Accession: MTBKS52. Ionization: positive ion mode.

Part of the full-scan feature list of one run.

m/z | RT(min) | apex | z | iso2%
241.886 | 15.75 | 1.9e1 | - | -
438.387 | 15.75 | 1.5e1 | - | -
638.652 | 15.75 | 3.7e1 | - | -
574.526 | 15.75 | 3.7e1 | - | -
551.525 | 15.75 | 3.3e1 | - | -
628.569 | 15.75 | 3.0e1 | - | -
182.188 | 15.75 | 2.8e1 | - | -
690.662 | 15.75 | 2.7e1 | - | -
649.638 | 15.75 | 1.8e1 | - | -
544.482 | 15.75 | 1.8e1 | - | -
751.513 | 15.75 | 1.6e1 | - | -
646.633 | 15.76 | 4.2e1 | - | -
658.626 | 15.76 | 2.6e1 | - | -
101.510 | 15.76 | 2.2e1 | - | -
558.515 | 15.76 | 2.1e1 | - | -
623.610 | 15.76 | 2.1e1 | - | -
536.519 | 15.77 | 4.5e1 | - | -
563.530 | 15.77 | 3.0e1 | - | -
589.555 | 15.77 | 2.5e1 | - | -
678.680 | 15.77 | 2.4e1 | - | -
764.457 | 15.77 | 2.1e1 | - | -
421.347 | 15.77 | 1.2e1 | - | -
588.540 | 15.78 | 4.3e1 | - | -
142.990 | 15.78 | 3.5e1 | - | -
702.672 | 15.78 | 1.9e1 | - | -
102.131 | 15.78 | 1.8e1 | - | -
415.303 | 15.78 | 1.1e1 | - | -
582.591 | 15.79 | 4.3e1 | - | -
648.648 | 15.79 | 3.5e1 | - | -
223.985 | 15.79 | 3.5e1 | - | -
586.523 | 15.79 | 2.4e1 | - | -
555.560 | 15.79 | 2.1e1 | - | -
481.438 | 15.79 | 1.8e1 | - | -
427.335 | 15.79 | 1.7e1 | - | -
687.629 | 15.79 | 1.1e1 | - | -
472.478 | 15.80 | 9.1e0 | - | -
163.992 | 15.80 | 8.5e0 | - | -
676.664 | 15.80 | 2.7e1 | - | -
659.626 | 15.80 | 2.1e1 | - | -
620.615 | 15.81 | 4.4e1 | - | -
522.506 | 15.81 | 3.8e1 | - | -
496.482 | 15.81 | 3.1e1 | - | -
690.692 | 15.81 | 2.8e1 | - | -
113.961 | 15.81 | 1.6e1 | - | -
715.183 | 15.81 | 1.6e1 | - | -
613.525 | 15.81 | 1.4e1 | - | -
565.550 | 15.82 | 3.3e1 | - | -
407.333 | 15.82 | 3.2e1 | - | -
245.882 | 15.82 | 2.9e1 | - | -
601.562 | 15.82 | 1.8e1 | - | -
286.915 | 15.82 | 1.3e1 | - | -
223.990 | 15.83 | 4.2e1 | - | -
632.614 | 15.83 | 3.8e1 | - | -
672.623 | 15.83 | 3.6e1 | - | -
112.087 | 15.83 | 2.7e1 | - | -
561.516 | 15.83 | 2.4e1 | - | -
678.672 | 15.83 | 2.4e1 | - | -
698.666 | 15.83 | 1.8e1 | - | -
443.343 | 15.83 | 1.5e1 | - | -
682.612 | 15.83 | 1.4e1 | - | -
618.596 | 15.84 | 4.6e1 | - | -
526.516 | 15.84 | 3.5e1 | - | -
570.593 | 15.84 | 2.5e1 | - | -
715.194 | 15.84 | 2.4e1 | - | -
591.561 | 15.85 | 3.3e1 | - | -
584.588 | 15.85 | 2.4e1 | - | -
598.644 | 15.85 | 1.6e1 | - | -
167.993 | 15.85 | 7.1e0 | - | -
586.515 | 15.85 | 3.1e1 | - | -
284.914 | 15.85 | 2.7e1 | - | -
656.610 | 15.85 | 2.5e1 | - | -
484.487 | 15.85 | 2.4e1 | - | -
569.575 | 15.85 | 2.2e1 | - | -
708.482 | 15.85 | 1.6e1 | - | -
602.554 | 15.86 | 3.9e1 | - | -
546.500 | 15.86 | 3.7e1 | - | -
145.953 | 15.86 | 2.8e1 | - | -
549.507 | 15.86 | 2.4e1 | - | -
527.535 | 15.86 | 1.6e1 | - | -
627.559 | 15.86 | 1.6e1 | - | -
113.967 | 15.86 | 1.4e1 | - | -
708.495 | 15.86 | 1.2e1 | - | -
623.631 | 15.87 | 2.9e1 | - | -
165.988 | 15.87 | 1.5e1 | - | -
436.370 | 15.87 | 1.5e1 | - | -
616.576 | 15.88 | 4.7e1 | - | -
536.522 | 15.88 | 4.6e1 | - | -
636.627 | 15.88 | 3.8e1 | - | -
661.638 | 15.88 | 2.9e1 | - | -
678.688 | 15.88 | 2.7e1 | - | -
588.551 | 15.89 | 3.7e1 | - | -
611.609 | 15.89 | 2.0e1 | - | -
512.508 | 15.90 | 3.3e1 | 1 | -
603.557 | 15.90 | 3.0e1 | - | -
651.647 | 15.90 | 2.7e1 | - | -
523.498 | 15.90 | 2.0e1 | - | -
685.641 | 15.90 | 1.1e1 | - | -
186.980 | 15.91 | 3.6e1 | - | -
605.576 | 15.91 | 3.5e1 | - | -
243.888 | 15.91 | 4.5e1 | - | -
624.641 | 15.91 | 3.8e1 | - | -
182.190 | 15.91 | 2.9e1 | - | -
142.990 | 15.91 | 2.3e1 | - | -
399.312 | 15.91 | 1.6e1 | - | -
610.616 | 15.92 | 3.9e1 | - | -
588.534 | 15.92 | 3.4e1 | - | -
563.525 | 15.92 | 2.8e1 | - | -
688.670 | 15.92 | 2.4e1 | - | -
112.084 | 15.92 | 1.6e1 | - | -
114.017 | 15.92 | 1.0e1 | - | -
522.499 | 15.93 | 4.2e1 | - | -
541.553 | 15.93 | 2.0e1 | - | -
494.457 | 15.93 | 1.9e1 | 3 | -
456.447 | 15.93 | 8.3e0 | - | -
524.515 | 15.94 | 4.3e1 | - | -
621.616 | 15.94 | 3.5e1 | - | -
223.986 | 15.94 | 3.3e1 | - | -
638.639 | 15.94 | 3.1e1 | - | -
631.580 | 15.94 | 2.4e1 | - | -
663.667 | 15.94 | 2.3e1 | - | -
140.962 | 15.94 | 2.0e1 | - | -
689.679 | 15.94 | 1.9e1 | - | -
598.623 | 15.94 | 1.8e1 | - | -
284.907 | 15.94 | 1.7e1 | - | -
615.540 | 15.94 | 1.7e1 | - | -
512.516 | 15.95 | 3.8e1 | - | -
600.534 | 15.95 | 3.4e1 | - | -
672.627 | 15.95 | 2.4e1 | - | -
407.333 | 15.95 | 2.2e1 | - | -
630.594 | 15.96 | 4.5e1 | - | -
510.488 | 15.96 | 4.3e1 | - | -
553.552 | 15.96 | 3.2e1 | - | -
642.600 | 15.96 | 3.0e1 | - | -
690.676 | 15.96 | 2.5e1 | - | -
584.608 | 15.96 | 2.4e1 | - | -
508.483 | 15.96 | 2.3e1 | - | -
573.512 | 15.96 | 1.5e1 | - | -
511.514 | 15.96 | 1.5e1 | - | -
646.626 | 15.96 | 4.6e1 | 1 | -
445.307 | 15.96 | 1.7e1 | - | -
575.416 | 15.96 | 1.5e1 | - | -
632.601 | 15.97 | 4.6e1 | - | -
536.512 | 15.97 | 4.5e1 | - | -
384.343 | 15.97 | 3.1e1 | - | -
560.511 | 15.97 | 3.0e1 | - | -
927.250 | 15.97 | 2.0e1 | - | -
712.667 | 15.97 | 1.6e1 | - | -
494.467 | 15.97 | 1.6e1 | - | -
579.567 | 15.98 | 4.4e1 | - | -
616.581 | 15.98 | 3.9e1 | - | -
441.312 | 15.98 | 2.4e1 | - | -
544.466 | 15.98 | 1.8e1 | - | -
591.568 | 15.99 | 3.8e1 | - | -
617.578 | 15.99 | 3.2e1 | - | -
680.702 | 15.99 | 2.5e1 | - | -
103.959 | 15.99 | 2.3e1 | - | -
110.020 | 15.99 | 1.9e1 | - | -
684.639 | 15.99 | 1.8e1 | - | -
645.608 | 15.99 | 1.6e1 | - | -
357.256 | 16.00 | 2.1e1 | - | -
633.614 | 16.00 | 2.0e1 | - | -
511.492 | 16.00 | 1.8e1 | - | -
726.665 | 16.00 | 1.6e1 | - | -
158.965 | 16.00 | 1.1e1 | - | -
662.651 | 16.01 | 4.4e1 | - | -
112.517 | 16.01 | 3.0e1 | - | -
589.540 | 16.01 | 2.6e1 | - | -
637.650 | 16.01 | 2.4e1 | - | -
523.507 | 16.01 | 2.0e1 | - | -
547.507 | 16.01 | 1.8e1 | - | -
585.512 | 16.01 | 1.8e1 | - | -
602.555 | 16.02 | 3.9e1 | - | -
577.558 | 16.02 | 3.0e1 | - | -
551.542 | 16.02 | 2.9e1 | - | -
217.107 | 16.02 | 2.1e1 | - | -
112.089 | 16.02 | 2.0e1 | - | -
285.293 | 16.02 | 4.0e1 | - | -
593.569 | 16.02 | 3.8e1 | - | -
664.671 | 16.02 | 3.6e1 | - | -
561.514 | 16.02 | 3.1e1 | - | -
639.651 | 16.02 | 2.4e1 | - | -
523.492 | 16.02 | 2.2e1 | - | -
569.593 | 16.02 | 2.2e1 | - | -
683.643 | 16.02 | 8.1e0 | - | -
581.580 | 16.03 | 4.3e1 | - | -
521.470 | 16.03 | 2.1e1 | - | -
509.472 | 16.03 | 1.9e1 | - | -
626.544 | 16.03 | 1.8e1 | - | -
629.580 | 16.03 | 1.8e1 | - | -
659.625 | 16.03 | 1.5e1 | - | -
720.737 | 16.03 | 1.1e1 | - | -
660.629 | 16.04 | 4.4e1 | 1 | -
498.500 | 16.04 | 2.7e1 | - | -
339.341 | 16.04 | 2.4e1 | - | -
927.237 | 16.04 | 2.2e1 | - | -
484.378 | 16.04 | 2.1e1 | - | -
663.466 | 16.04 | 1.7e1 | - | -
655.573 | 16.04 | 1.5e1 | - | -
355.273 | 16.04 | 1.4e1 | - | -
182.967 | 16.05 | 4.7e1 | - | -
574.526 | 16.05 | 4.1e1 | - | -
565.546 | 16.05 | 3.7e1 | - | -
223.986 | 16.05 | 3.0e1 | - | -
558.497 | 16.05 | 2.0e1 | - | -
571.463 | 16.05 | 2.0e1 | - | -
675.640 | 16.05 | 1.6e1 | - | -
369.292 | 16.05 | 1.0e1 | - | -
650.644 | 16.06 | 4.4e1 | 1 | -
546.493 | 16.06 | 2.9e1 | - | -
532.474 | 16.06 | 2.7e1 | - | -
623.621 | 16.06 | 2.6e1 | - | -
665.435 | 16.06 | 1.3e1 | - | -
648.630 | 16.07 | 4.4e1 | - | -
512.510 | 16.07 | 2.9e1 | - | -
549.510 | 16.07 | 2.2e1 | - | -
716.710 | 16.07 | 2.0e1 | - | -
518.466 | 16.07 | 1.4e1 | - | -
674.644 | 16.07 | 3.8e1 | - | -
560.506 | 16.07 | 3.2e1 | - | -
508.473 | 16.07 | 2.8e1 | - | -
293.287 | 16.07 | 2.3e1 | - | -
626.657 | 16.07 | 2.0e1 | - | -
536.517 | 16.08 | 4.5e1 | - | -
660.643 | 16.08 | 3.9e1 | - | -
603.560 | 16.08 | 3.5e1 | - | -
103.958 | 16.08 | 2.0e1 | - | -
684.640 | 16.08 | 1.7e1 | - | -
544.467 | 16.08 | 1.5e1 | - | -
545.471 | 16.08 | 1.1e1 | - | -
579.561 | 16.09 | 3.4e1 | - | -
628.580 | 16.09 | 3.4e1 | - | -
647.623 | 16.09 | 2.6e1 | - | -
486.495 | 16.09 | 1.2e1 | - | -
143.959 | 16.10 | 3.9e1 | - | -
676.668 | 16.10 | 3.7e1 | - | -
525.503 | 16.10 | 2.6e1 | - | -
136.024 | 16.10 | 1.1e1 | - | -
598.653 | 16.10 | 1.0e1 | - | -
522.506 | 16.11 | 3.7e1 | - | -
652.668 | 16.11 | 3.2e1 | - | -
628.563 | 16.11 | 3.1e1 | - | -
112.515 | 16.11 | 2.5e1 | - | -
384.344 | 16.11 | 1.8e1 | - | -
142.991 | 16.11 | 1.6e1 | - | -
100.016 | 16.11 | 1.2e1 | - | -
658.622 | 16.12 | 4.2e1 | - | -
664.661 | 16.12 | 3.6e1 | - | -
577.539 | 16.12 | 2.7e1 | - | -
506.468 | 16.12 | 2.1e1 | - | -
513.531 | 16.12 | 1.3e1 | - | -
556.434 | 16.12 | 1.3e1 | - | -
686.661 | 16.13 | 3.4e1 | - | -
746.738 | 16.13 | 1.3e1 | - | -
526.522 | 16.13 | 4.3e1 | - | -
610.626 | 16.13 | 3.9e1 | - | -
649.630 | 16.13 | 3.0e1 | - | -
927.227 | 16.13 | 2.2e1 | - | -
554.564 | 16.14 | 4.6e1 | - | -
586.518 | 16.14 | 2.7e1 | - | -
663.655 | 16.14 | 2.1e1 | - | -
245.882 | 16.14 | 1.6e1 | - | -
500.508 | 16.14 | 1.5e1 | - | -
514.522 | 16.14 | 1.4e1 | - | -
611.512 | 16.14 | 1.2e1 | - | -
581.569 | 16.15 | 3.4e1 | - | -
522.491 | 16.15 | 3.3e1 | - | -
484.388 | 16.15 | 1.9e1 | - | -
614.559 | 16.16 | 3.4e1 | - | -
563.522 | 16.16 | 2.8e1 | - | -
112.087 | 16.16 | 1.8e1 | - | -
715.181 | 16.16 | 1.8e1 | - | -
140.959 | 16.16 | 1.5e1 | - | -
380.339 | 16.16 | 1.4e1 | - | -
182.970 | 16.17 | 4.3e1 | - | -
413.274 | 16.17 | 3.3e1 | - | -
508.480 | 16.17 | 3.3e1 | - | -
549.513 | 16.17 | 2.9e1 | - | -
520.480 | 16.17 | 2.6e1 | 1 | -
217.107 | 16.17 | 2.0e1 | - | -
724.654 | 16.17 | 1.0e1 | - | -
602.566 | 16.18 | 4.4e1 | - | -
143.963 | 16.18 | 3.6e1 | - | -
690.683 | 16.18 | 2.2e1 | - | -
650.654 | 16.18 | 4.3e1 | - | -
636.629 | 16.18 | 4.2e1 | - | -
572.531 | 16.18 | 2.8e1 | - | -
102.129 | 16.18 | 2.1e1 | - | -
228.195 | 16.18 | 1.3e1 | - | -
593.574 | 16.19 | 3.2e1 | - | -
223.989 | 16.19 | 2.3e1 | - | -
657.603 | 16.19 | 1.7e1 | - | -
595.595 | 16.20 | 3.5e1 | - | -
273.158 | 16.20 | 1.3e1 | - | -
703.531 | 16.20 | 1.1e1 | - | -
607.595 | 16.21 | 4.4e1 | - | -
587.529 | 16.21 | 2.3e1 | - | -
331.210 | 16.21 | 9.1e0 | - | -
638.643 | 16.22 | 4.1e1 | - | -
522.502 | 16.22 | 3.0e1 | - | -
499.493 | 16.22 | 1.9e1 | - | -
629.559 | 16.22 | 1.5e1 | - | -
548.510 | 16.23 | 4.1e1 | - | -
624.632 | 16.23 | 3.9e1 | - | -
583.581 | 16.23 | 2.7e1 | - | -
508.473 | 16.23 | 2.3e1 | - | -
559.485 | 16.23 | 2.0e1 | - | -
719.537 | 16.23 | 1.3e1 | - | -
633.607 | 16.24 | 3.2e1 | - | -
145.961 | 16.24 | 2.2e1 | - | -
751.496 | 16.24 | 1.7e1 | - | -
562.527 | 16.24 | 3.9e1 | - | -
182.966 | 16.24 | 2.8e1 | - | -
663.462 | 16.24 | 1.9e1 | - | -
452.412 | 16.24 | 1.2e1 | - | -
496.476 | 16.25 | 2.8e1 | - | -
143.961 | 16.26 | 4.1e1 | - | -
182.191 | 16.26 | 3.3e1 | - | -
313.238 | 16.26 | 2.5e1 | - | -
686.645 | 16.26 | 2.5e1 | - | -
728.692 | 16.26 | 1.2e1 | - | -
575.533 | 16.27 | 2.3e1 | - | -
549.520 | 16.27 | 2.2e1 | - | -
572.501 | 16.27 | 2.1e1 | - | -
589.551 | 16.27 | 1.9e1 | - | -
660.631 | 16.28 | 3.3e1 | - | -
583.599 | 16.28 | 2.3e1 | - | -
112.087 | 16.28 | 2.0e1 | - | -
720.692 | 16.28 | 1.8e1 | - | -
665.679 | 16.28 | 1.8e1 | - | -
681.675 | 16.28 | 1.2e1 | - | -
110.016 | 16.28 | 1.2e1 | - | -
102.075 | 16.28 | 1.1e1 | - | -
536.511 | 16.29 | 4.2e1 | - | -
676.667 | 16.29 | 4.1e1 | - | -
605.575 | 16.29 | 3.1e1 | - | -
557.468 | 16.29 | 2.6e1 | - | -
445.316 | 16.29 | 2.1e1 | - | -
514.522 | 16.29 | 1.6e1 | - | -
634.151 | 16.29 | 4.1e1 | - | -
581.581 | 16.29 | 3.4e1 | - | -
534.489 | 16.29 | 3.0e1 | - | -
656.609 | 16.29 | 2.7e1 | - | -
611.605 | 16.29 | 2.3e1 | - | -
689.525 | 16.29 | 1.6e1 | - | -
149.939 | 16.29 | 1.3e1 | - | -
510.509 | 16.30 | 3.4e1 | - | -
647.625 | 16.30 | 2.2e1 | - | -
928.213 | 16.30 | 1.4e1 | - | -
546.496 | 16.31 | 2.5e1 | - | -
393.305 | 16.31 | 1.3e1 | - | -
434.326 | 16.32 | 1.6e1 | - | -
518.461 | 16.32 | 1.5e1 | - | -
149.026 | 16.32 | 1.3e1 | - | -
562.524 | 16.33 | 4.4e1 | - | -
616.576 | 16.33 | 4.4e1 | - | -
610.606 | 16.33 | 3.9e1 | - | -
644.598 | 16.33 | 3.6e1 | - | -
720.541 | 16.33 | 1.5e1 | - | -
113.018 | 16.33 | 1.5e1 | - | -
567.559 | 16.34 | 3.7e1 | - | -
522.499 | 16.34 | 3.6e1 | - | -
574.533 | 16.34 | 3.4e1 | - | -
583.590 | 16.34 | 2.9e1 | - | -
715.189 | 16.34 | 1.5e1 | - | -
484.378 | 16.34 | 1.5e1 | - | -
142.991 | 16.34 | 1.4e1 | - | -
674.655 | 16.35 | 3.6e1 | - | -
607.586 | 16.35 | 3.2e1 | - | -
690.685 | 16.35 | 3.1e1 | - | -
481.442 | 16.35 | 1.0e1 | - | -
604.581 | 16.35 | 4.5e1 | - | -
595.598 | 16.35 | 2.8e1 | - | -
642.589 | 16.35 | 2.4e1 | - | -
243.883 | 16.35 | 2.3e1 | - | -
149.929 | 16.35 | 9.1e0 | - | -
540.541 | 16.36 | 4.3e1 | - | -
646.616 | 16.36 | 4.2e1 | - | -
336.325 | 16.36 | 3.5e1 | - | -
401.296 | 16.36 | 3.4e1 | - | -
313.240 | 16.36 | 2.9e1 | - | -
556.569 | 16.36 | 2.3e1 | - | -
487.371 | 16.36 | 2.0e1 | - | -
746.577 | 16.36 | 1.8e1 | - | -
136.024 | 16.36 | 1.7e1 | - | -
533.358 | 16.36 | 1.5e1 | - | -
680.676 | 16.37 | 2.3e1 | - | -
692.690 | 16.37 | 1.7e1 | - | -
571.481 | 16.37 | 1.7e1 | - | -
145.957 | 16.37 | 1.7e1 | - | -
612.654 | 16.37 | 1.2e1 | - | -
491.418 | 16.37 | 9.9e0 | - | -
576.547 | 16.38 | 4.7e1 | - | -
666.665 | 16.38 | 3.6e1 | - | -
184.988 | 16.38 | 3.5e1 | - | -
102.128 | 16.38 | 2.5e1 | - | -
747.540 | 16.38 | 1.8e1 | - | -
384.344 | 16.38 | 1.7e1 | - | -
621.610 | 16.39 | 3.2e1 | - | -
635.621 | 16.39 | 2.6e1 | - | -
605.594 | 16.39 | 2.5e1 | - | -
